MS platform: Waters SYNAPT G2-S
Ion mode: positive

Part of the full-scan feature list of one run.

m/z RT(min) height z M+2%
262.857 0.37 4.1e2 - -
197.911 0.37 3.2e2 - -
275.890 0.43 3.9e2 - -
274.092 0.76 8.0e2 - -
125.071 0.84 1.4e3 - -
199.022 0.84 1.3e3 - -
167.078 0.84 1.3e3 - -
187.108 0.84 1.3e3 - -
146.118 0.84 1.0e3 - -
169.060 0.84 9.1e2 - -
245.078 0.84 8.9e2 - -
124.075 0.84 5.9e2 - -
145.061 0.84 5.2e2 - -
261.989 0.90 1.3e3 - -
173.056 0.90 1.2e3 - -
334.965 0.90 1.0e3 - -
124.050 0.90 7.0e2 - -
308.085 0.90 6.7e2 - -
136.014 0.98 1.3e3 - -
110.035 0.98 1.3e3 - -
481.936 0.98 1.2e3 - -
186.992 0.98 1.2e3 - -
145.966 0.98 9.7e2 - -
223.938 0.98 8.4e2 - -
242.983 0.98 8.2e2 - -
101.977 0.98 8.2e2 - -
199.960 0.98 8.0e2 - -
111.007 0.98 7.4e2 - -
155.951 0.98 6.9e2 - -
135.002 0.98 6.4e2 - -
271.107 0.98 4.7e2 - -
244.129 0.98 4.6e2 - -
240.108 1.04 1.4e3 - -
230.081 1.04 1.2e3 - -
330.999 1.04 1.2e3 - -
197.006 1.04 1.1e3 - -
349.138 1.04 9.4e2 - -
350.121 1.04 8.4e2 - -
332.112 1.04 7.6e2 - -
354.130 1.04 5.3e2 - -
144.993 1.04 5.3e2 - -
202.086 1.04 5.0e2 - -
157.967 1.04 3.3e2 - -
138.066 1.04 2.7e2 - -
199.108 1.10 1.1e3 - -
157.014 1.10 1.1e3 - -
124.991 1.10 8.8e2 - -
230.138 1.10 8.7e2 - -
240.086 1.10 8.0e2 - -
222.073 1.10 7.3e2 - -
276.124 1.10 3.6e2 - -
353.084 1.18 1.1e3 - -
143.034 1.18 1.0e3 - -
181.097 1.18 9.5e2 - -
227.139 1.18 6.2e2 - -
115.966 1.18 4.2e2 - -
230.102 1.23 1.3e3 - -
121.065 1.23 8.8e2 - -
191.038 1.23 8.7e2 - -
281.074 1.23 7.7e2 - -
193.930 1.23 5.9e2 - -
125.986 1.23 4.9e2 - -
267.076 1.23 4.6e2 - -
270.891 1.23 2.9e2 - -
209.939 1.31 6.1e2 - -
237.087 1.31 6.0e2 - -
177.958 1.31 4.6e2 - -
110.009 1.31 4.0e2 - -
194.938 1.31 3.0e2 - -
164.931 1.31 3.0e2 - -
229.032 1.37 1.0e3 - -
137.060 1.37 9.3e2 - -
215.972 1.37 5.0e2 - -
153.911 1.37 4.7e2 - -
171.149 1.37 4.6e2 - -
182.997 1.37 3.5e2 - -
235.049 1.45 1.4e3 - -
104.071 1.45 1.4e3 - -
143.082 1.45 7.5e2 - -
189.044 1.45 7.3e2 - -
191.940 1.45 4.8e2 - -
341.028 1.45 4.4e2 - -
143.002 1.45 3.6e2 - -
152.022 1.45 1.9e2 - -
190.046 1.50 1.3e3 - -
187.108 1.50 1.2e3 - -
186.056 1.50 9.9e2 - -
236.938 1.50 6.6e2 - -
209.928 1.50 5.2e2 - -
136.049 1.50 5.2e2 - -
257.980 1.50 3.3e2 - -
268.911 1.56 1.1e3 - -
190.933 1.56 9.4e2 - -
141.959 1.56 7.7e2 - -
151.923 1.56 6.5e2 - -
159.956 1.56 6.3e2 - -
126.971 1.56 5.9e2 - -
117.935 1.56 5.5e2 - -
218.928 1.56 5.4e2 - -
223.907 1.56 5.3e2 - -
